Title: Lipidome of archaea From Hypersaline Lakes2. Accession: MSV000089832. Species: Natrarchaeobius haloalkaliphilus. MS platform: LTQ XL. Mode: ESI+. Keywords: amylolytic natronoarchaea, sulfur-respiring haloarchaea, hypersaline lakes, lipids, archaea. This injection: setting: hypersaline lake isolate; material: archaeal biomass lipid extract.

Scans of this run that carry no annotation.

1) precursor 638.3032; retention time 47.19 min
dominant, 30-100%: 628.025,628.712. intermediate, 5-30%: 502.897,503.614,629.709. minor, 0-5%: 221.251,229.866,251.842,273.841,339.364,354.838,376.921,398.705,421.039,494.478,584.354,620.144.

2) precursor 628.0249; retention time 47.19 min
dominant, 30-100%: 503.069. intermediate, 5-30%: 199.235,221.119,243.150,251.752,265.145,273.921,295.779,309.192,339.355,353.389,354.754,376.899,383.145,398.688,494.597,584.114,606.194. minor, 0-5%: 295.010,340.333,384.019,420.946,442.704,445.449,458.958,463.655,504.205,608.500.

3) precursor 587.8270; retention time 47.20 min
dominant, 30-100%: 578.940,579.682. intermediate, 5-30%: 481.101,482.030. minor, 0-5%: 133.072,177.213,251.908,273.879,305.941,317.899,327.953,329.167,349.741,350.415,371.710,393.753,415.866,535.189,541.180,557.181,569.299,570.414.

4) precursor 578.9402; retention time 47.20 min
dominant, 30-100%: 481.084. intermediate, 5-30%: 177.137,199.121,243.231,265.230,295.684,305.957,317.799,327.727,329.341,349.826,353.394,371.729,472.302,473.115,481.993,534.928,549.419,556.952. minor, 0-5%: 309.318,372.401,393.680,397.313,437.205,437.930,450.486,535.595,569.483.

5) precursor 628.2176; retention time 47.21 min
dominant, 30-100%: 502.986. intermediate, 5-30%: 199.229,221.232,229.749,243.111,251.717,265.261,273.820,339.057,353.265,354.892,376.794,383.220,398.740,450.302,494.405,504.007,584.199,605.919. minor, 0-5%: 223.191,309.334,377.458,471.860,506.544,575.188,584.979,597.193,608.473.

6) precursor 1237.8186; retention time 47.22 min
dominant, 30-100%: 309.348,371.371,397.433,441.407,485.385,529.518,617.257,647.525,661.569,705.536,779.630,793.611,841.894,899.519,911.581,973.770,987.699,1149.943. intermediate, 5-30%: 425.133,531.495,573.636,709.872,749.524,797.673,956.857,1017.907,1105.965,1193.907.

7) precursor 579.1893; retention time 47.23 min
dominant, 30-100%: 481.080. intermediate, 5-30%: 133.050,177.156,229.808,265.191,285.313,295.684,305.862,309.341,327.673,328.745,349.869,353.254,472.233,472.933,534.968,557.019,569.273. minor, 0-5%: 238.271,243.180,317.826,372.455,391.431,393.731,437.177,513.371,549.202,557.680.

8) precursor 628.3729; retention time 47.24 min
dominant, 30-100%: 503.095. intermediate, 5-30%: 177.111,199.230,221.264,243.297,251.753,265.167,273.829,309.227,339.392,354.742,376.792,383.311,397.294,398.903,459.173,494.253,495.030,504.065,505.545,584.186,606.171,608.723,611.416,617.374,618.097. minor, 0-5%: 317.710,353.330.

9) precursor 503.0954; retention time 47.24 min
dominant, 30-100%: 494.484. intermediate, 5-30%: 177.222,207.821,221.248,222.072,229.783,309.320,450.553,458.845,480.834. minor, 0-5%: 222.927,243.059,265.301,295.716,317.688,353.069,384.000,397.846,459.464,485.270,495.427.

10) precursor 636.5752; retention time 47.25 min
dominant, 30-100%: 502.849,627.989,628.724. intermediate, 5-30%: 221.211,229.892,273.813,354.892,376.777,383.347,399.011,494.673,503.570,583.990,584.722,606.669,619.810. minor, 0-5%: 133.119,265.217,309.303,361.756,384.437,420.805,443.005,464.671,575.106,605.913,608.499,618.912.

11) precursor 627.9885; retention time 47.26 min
dominant, 30-100%: 502.988. intermediate, 5-30%: 221.218,229.753,265.279,273.741,295.708,333.038,339.313,354.919,376.994,383.102,398.652,459.022,481.276,494.434,504.007,584.163,606.072,608.656. minor, 0-5%: 282.741,384.109,450.393,464.495,506.655,520.477,552.712,574.828,591.712.

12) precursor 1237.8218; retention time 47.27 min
dominant, 30-100%: 339.305,353.339,383.280,425.512,441.446,485.320,573.463,691.340,705.242,749.347,881.338,987.646,999.740,1043.522,1132.034,1149.821. intermediate, 5-30%: 265.142,397.269,529.370,777.794,793.459,838.461,841.724,865.741,885.995,925.832,929.574,1193.394.

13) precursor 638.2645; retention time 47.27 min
dominant, 30-100%: 628.045,628.721. intermediate, 5-30%: 502.899,629.728. minor, 0-5%: 177.132,221.250,229.807,251.855,273.873,295.837,354.932,377.022,383.454,399.063,421.064,494.499,584.166,606.268,619.631.

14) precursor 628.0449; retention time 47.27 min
dominant, 30-100%: 503.067. intermediate, 5-30%: 133.164,177.156,221.101,230.271,243.302,273.700,339.358,353.286,354.692,376.771,383.345,399.049,494.571,584.188,606.057. minor, 0-5%: 265.137,309.239,317.685,332.713,420.891,427.294,459.013,504.028,562.628,585.305,607.033,608.621.

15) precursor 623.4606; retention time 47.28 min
dominant, 30-100%: 503.124,614.986,615.660. intermediate, 5-30%: 133.116,177.158,221.139,273.798,313.359,317.932,341.958,357.258,363.991,385.957,407.761,504.120,571.220,593.016,593.617,605.222,606.241,607.166. minor, 0-5%: 207.782,265.225,309.279,319.942,408.493,427.949,549.122.

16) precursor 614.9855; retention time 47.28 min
dominant, 30-100%: 341.895,503.003. intermediate, 5-30%: 207.781,221.197,243.237,273.741,313.203,317.744,319.966,353.317,357.375,363.745,385.742,429.981,480.758,494.478,504.138,570.886,571.667,592.989. minor, 0-5%: 297.752,339.865,364.384,397.353,451.798,495.413,577.364,591.575.

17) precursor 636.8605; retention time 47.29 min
dominant, 30-100%: 627.933,628.693. intermediate, 5-30%: 221.216,273.794,295.692,317.839,339.320,376.963,398.988,502.907,503.602,584.237,606.002. minor, 0-5%: 133.149,177.186,265.122,309.270,354.744,383.387,420.723,421.443,494.138,495.117,504.596,585.181,606.668,619.178,620.175.

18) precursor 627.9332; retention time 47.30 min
dominant, 30-100%: 503.066. intermediate, 5-30%: 177.214,221.152,251.720,265.148,339.390,354.862,376.784,383.189,398.919,494.432,584.272,606.138. minor, 0-5%: 199.090,243.157,309.223,317.682,332.815,353.358,383.968,397.354,443.063,445.443,465.006,472.554,550.535,603.070,608.583.

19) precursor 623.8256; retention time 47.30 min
dominant, 30-100%: 615.145. intermediate, 5-30%: 251.796,341.992,502.832,616.121. minor, 0-5%: 177.185,221.271,229.862,265.163,273.787,295.719,309.215,313.286,319.846,357.299,363.742,385.697,407.798,429.779,494.522,570.959,571.601,593.066,593.816,605.773,606.747.

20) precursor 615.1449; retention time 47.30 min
dominant, 30-100%: 503.027. intermediate, 5-30%: 133.104,229.753,265.268,273.767,295.759,313.361,319.823,341.821,353.149,357.333,363.787,385.812,407.751,419.483,549.071,571.160,593.251. minor, 0-5%: 243.230,282.209,309.323,326.371,386.469,397.218,503.974,524.465,533.418,590.901.

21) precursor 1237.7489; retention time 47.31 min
dominant, 30-100%: 265.169,309.284,339.412,353.225,397.447,399.367,407.235,441.366,471.426,485.468,513.207,529.262,573.112,603.354,617.530,619.540,659.378,661.482,691.509,749.589,899.784,973.618,987.593,1087.676,1149.629,1193.696,1194.842. intermediate, 5-30%: 841.538.

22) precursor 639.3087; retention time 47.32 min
dominant, 30-100%: 628.017,628.677. intermediate, 5-30%: 503.211,629.716. minor, 0-5%: 221.148,251.816,273.865,295.884,339.408,504.159,584.234,606.238,630.639.

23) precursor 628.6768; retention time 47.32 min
dominant, 30-100%: 229.842,502.898,503.557. intermediate, 5-30%: 133.110,177.230,221.157,265.132,273.846,282.305,309.330,339.347,353.263,354.976,376.806,383.299,384.342,420.746,442.891,445.452,494.285,495.038,530.817,583.928,584.683,605.986,606.749,607.720,608.643.

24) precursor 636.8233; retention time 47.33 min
dominant, 30-100%: 628.126. intermediate, 5-30%: 251.736,420.994,502.828,503.580,629.211. minor, 0-5%: 133.124,177.225,221.186,229.743,265.148,273.724,317.687,339.208,339.854,354.771,376.713,383.458,398.755,443.016,494.480,583.929,584.713,605.926,606.743,618.740,619.637.

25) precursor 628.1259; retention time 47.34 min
dominant, 30-100%: 221.135,502.877,503.540. intermediate, 5-30%: 133.113,199.203,265.218,273.787,295.720,309.227,317.768,332.703,354.718,377.023,383.392,397.246,442.722,480.993,494.284,562.136,583.875,584.519,605.868,608.520. minor, 0-5%: 370.898,485.336,486.092,506.572,564.458.

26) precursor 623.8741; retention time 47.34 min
dominant, 30-100%: 503.156,614.984,615.661. intermediate, 5-30%: 221.226,273.822,341.750,357.380,363.993,386.069,504.085,571.131,593.294,606.212. minor, 0-5%: 133.149,177.185,265.211,295.791,313.386,317.654,319.904,407.763,429.789,480.860,494.339,495.251,605.183,607.142,608.455.

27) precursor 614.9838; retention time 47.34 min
dominant, 30-100%: 251.814,341.935,364.000,502.905,503.506,593.098. intermediate, 5-30%: 133.175,177.179,221.225,243.235,265.131,273.804,309.228,319.755,326.240,353.327,357.221,360.923,397.168,408.020,494.402,495.159,504.126,549.246,571.258,577.269,591.424. minor, 0-5%: 459.076.

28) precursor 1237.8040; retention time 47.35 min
dominant, 30-100%: 309.296,311.319,353.336,397.145,441.451,485.305,529.336,557.504,573.492,603.570,645.798,661.598,705.378,778.899,793.597,822.925,824.601,885.693,929.785,955.628,987.726,1017.516,1105.962,1149.828,1150.949,1193.919. intermediate, 5-30%: 355.139,559.317.

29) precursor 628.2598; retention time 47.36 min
dominant, 30-100%: 502.844. intermediate, 5-30%: 133.086,199.236,207.802,221.172,229.817,243.282,251.719,265.243,295.730,309.139,318.124,339.377,353.180,354.913,376.831,383.434,398.920,420.877,442.829,458.881,480.820,494.361,495.260,583.908,584.647,606.203,608.486.

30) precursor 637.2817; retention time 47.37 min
dominant, 30-100%: 503.121,627.977,628.774. intermediate, 5-30%: 251.807,273.858,377.041. minor, 0-5%: 177.133,265.260,355.059,361.816,383.258,398.748,420.762,442.774,494.257,503.895,583.964,584.595,605.934,606.782,619.612.

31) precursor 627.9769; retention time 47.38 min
dominant, 30-100%: 503.041. intermediate, 5-30%: 199.244,207.792,221.212,243.247,251.807,265.313,273.779,309.370,339.230,354.927,376.750,383.331,398.676,442.861,494.441,504.093,583.977,584.638,605.907,606.797,608.548. minor, 0-5%: 133.129,317.717,333.230,353.160,495.048,603.479.

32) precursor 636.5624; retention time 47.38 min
dominant, 30-100%: 503.112,628.083,628.810. intermediate, 5-30%: 221.172,229.769,295.710,339.415,376.813,398.947,504.049,584.659,606.186. minor, 0-5%: 133.159,177.210,207.753,265.193,309.247,317.831,354.694,405.985,420.979,494.540,583.916,607.130,608.541,618.946,619.551,620.188.

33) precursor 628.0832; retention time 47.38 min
dominant, 30-100%: 503.028. intermediate, 5-30%: 133.141,177.179,199.140,221.068,243.216,265.257,273.698,309.183,339.302,354.778,376.723,383.361,399.006,494.303,495.031,583.956,606.195,608.619. minor, 0-5%: 283.174,442.836,445.543,464.811,471.294,481.162,506.763,562.029,603.674.

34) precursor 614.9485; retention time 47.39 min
dominant, 30-100%: 229.785,251.876,341.896,363.814,502.845,503.553,592.976. intermediate, 5-30%: 133.165,177.104,199.223,221.164,243.141,265.189,273.752,309.347,313.319,317.724,319.970,353.322,357.364,385.819,449.899,494.395,549.158,570.875,571.534,591.601,593.730.

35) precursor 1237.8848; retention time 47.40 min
dominant, 30-100%: 441.272,485.435,529.284,573.351,574.380,615.348,617.524,661.589,750.094,899.774,987.712,1149.806,1195.132. intermediate, 5-30%: 295.687,353.333,384.396,397.271,513.689,591.588,641.309,753.610,779.287,821.588,925.485,973.727,999.688,1017.917,1175.891.

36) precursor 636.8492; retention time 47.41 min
dominant, 30-100%: 503.001,628.024,628.680. intermediate, 5-30%: 177.167,221.188,251.745,273.881,354.990,376.967,399.111,503.693,584.220,606.274,627.406. minor, 0-5%: 133.114,265.249,383.398,420.755,449.931,486.934,494.160,495.037,504.594,531.555,585.201,607.306,619.271,629.703.

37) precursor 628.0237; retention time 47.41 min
dominant, 30-100%: 503.042. intermediate, 5-30%: 177.189,221.147,229.774,243.156,251.848,273.810,309.254,339.411,354.725,398.945,494.361,583.956,606.217,608.493. minor, 0-5%: 199.116,250.911,282.257,326.285,353.172,382.870,397.292,442.760,481.269,503.841,504.520,564.438,584.707.

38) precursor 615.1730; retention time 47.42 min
dominant, 30-100%: 502.987. intermediate, 5-30%: 133.171,207.758,243.135,265.269,282.289,309.386,313.386,319.864,341.798,353.307,357.320,363.791,385.751,407.922,428.441,480.869,494.543,570.923,577.333,592.971. minor, 0-5%: 199.188,294.947,397.669,473.695,571.624,591.552,593.580.

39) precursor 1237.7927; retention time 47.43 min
dominant, 30-100%: 339.258,353.290,382.801,441.521,485.358,529.431,573.349,661.366,690.946,705.116,749.536,797.510,969.552,987.720,1105.687,1149.693,1151.056,1193.902. intermediate, 5-30%: 265.275,557.703,559.653,662.539,705.806,885.657,911.648,912.800,955.057,1063.157.

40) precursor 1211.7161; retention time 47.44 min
dominant, 30-100%: 265.206,313.362,353.310,357.271,397.372,441.205,445.538,469.391,529.434,531.280,573.325,617.548,661.383,710.113,749.456,793.472,987.594,991.576,1035.901,1105.927,1123.836,1168.019,1168.888,1192.973. intermediate, 5-30%: 309.280,485.168,577.505,1017.526.

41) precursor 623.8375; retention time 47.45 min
dominant, 30-100%: 503.097,615.027,615.690. intermediate, 5-30%: 273.807,295.828,341.983,363.874,386.025,504.125,571.216,593.180. minor, 0-5%: 177.020,221.239,229.826,265.240,309.192,313.367,357.242,407.775,429.793,480.677,494.267,517.950,561.904,572.184,605.151,606.296,607.203.

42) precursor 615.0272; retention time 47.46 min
dominant, 30-100%: 503.024. intermediate, 5-30%: 133.156,177.090,199.223,221.185,243.290,251.736,265.125,273.856,309.356,313.358,319.839,339.655,341.857,357.292,363.744,385.772,407.871,429.970,451.902,459.031,494.237,495.044,504.708,570.985,593.087. minor, 0-5%: 317.701,386.475.

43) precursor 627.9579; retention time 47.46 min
dominant, 30-100%: 502.882. intermediate, 5-30%: 133.146,177.131,199.189,221.244,243.239,251.823,265.138,273.885,295.708,309.085,353.368,354.760,376.952,397.729,399.011,420.668,494.294,495.065,550.706,584.081,606.153,608.444. minor, 0-5%: 333.043,442.790,481.018,520.308,603.679.

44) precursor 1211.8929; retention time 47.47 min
dominant, 30-100%: 309.248,485.406,573.569,617.483,661.458,705.824,749.463,793.615,881.637,947.656,987.439,1123.958,1167.736. intermediate, 5-30%: 265.184,353.232,357.256,397.433,399.346,425.224,483.549,489.430,679.739,771.651,837.337,885.495,1105.802,1168.732,1193.797.

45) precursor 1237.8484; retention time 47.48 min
dominant, 30-100%: 309.192,353.306,397.236,441.399,485.356,529.209,573.467,661.385,691.390,793.395,987.705,1061.574,1149.680,1193.784. intermediate, 5-30%: 383.338,427.293,487.515,559.752,617.261,709.647,797.811,824.127,881.615,885.668,988.622,1043.671,1105.754,1136.615.

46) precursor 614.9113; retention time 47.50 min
dominant, 30-100%: 341.886,503.052. intermediate, 5-30%: 133.145,177.164,221.214,251.753,265.254,273.772,282.338,313.341,319.760,357.245,363.905,385.788,480.747,494.409,571.000,592.887,593.651. minor, 0-5%: 283.207,295.897,309.237,353.291,430.377,495.206,526.940,549.069,564.289.

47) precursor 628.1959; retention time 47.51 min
dominant, 30-100%: 503.028. intermediate, 5-30%: 207.864,221.122,229.806,251.828,273.845,295.764,339.400,354.931,376.748,383.136,398.816,504.072,584.287,606.004,606.610,608.529. minor, 0-5%: 133.133,243.211,265.204,309.381,317.771,332.879,353.187,481.306,493.869,506.564,564.561.

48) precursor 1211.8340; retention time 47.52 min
dominant, 30-100%: 265.152,309.381,313.343,353.263,357.209,397.474,441.489,485.341,529.273,573.173,574.427,617.341,661.590,749.477,793.628,815.689,837.621,841.611,859.627,987.687,1036.049,1123.878,1167.707. intermediate, 5-30%: 355.336,463.406,727.165,797.329,899.810.

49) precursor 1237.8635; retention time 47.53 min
dominant, 30-100%: 265.247,383.106,397.273,441.483,485.345,487.364,529.487,573.516,661.602,705.643,793.668,987.854,997.934,1149.625,1151.024,1193.782. intermediate, 5-30%: 443.375,465.549,527.461,617.402,733.454,779.746,837.503,909.296,925.611,974.723,1044.037,1105.705.

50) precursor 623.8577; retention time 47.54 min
dominant, 30-100%: 503.150,614.994,615.670. intermediate, 5-30%: 251.743,273.935,295.812,341.770,363.977,386.049,504.100,571.251,593.382,606.206. minor, 0-5%: 133.133,177.192,221.139,229.806,265.287,309.219,313.351,317.944,357.240,407.813,429.898,494.269,605.274,607.030,616.624.

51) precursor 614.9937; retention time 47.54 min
dominant, 30-100%: 503.021. intermediate, 5-30%: 133.172,177.214,221.215,265.229,273.772,282.339,309.338,313.294,319.745,342.016,353.388,357.270,363.951,385.696,407.870,458.983,480.821,494.301,495.060,571.025,577.188,593.158. minor, 0-5%: 339.915,386.399,449.670,504.192,591.429.
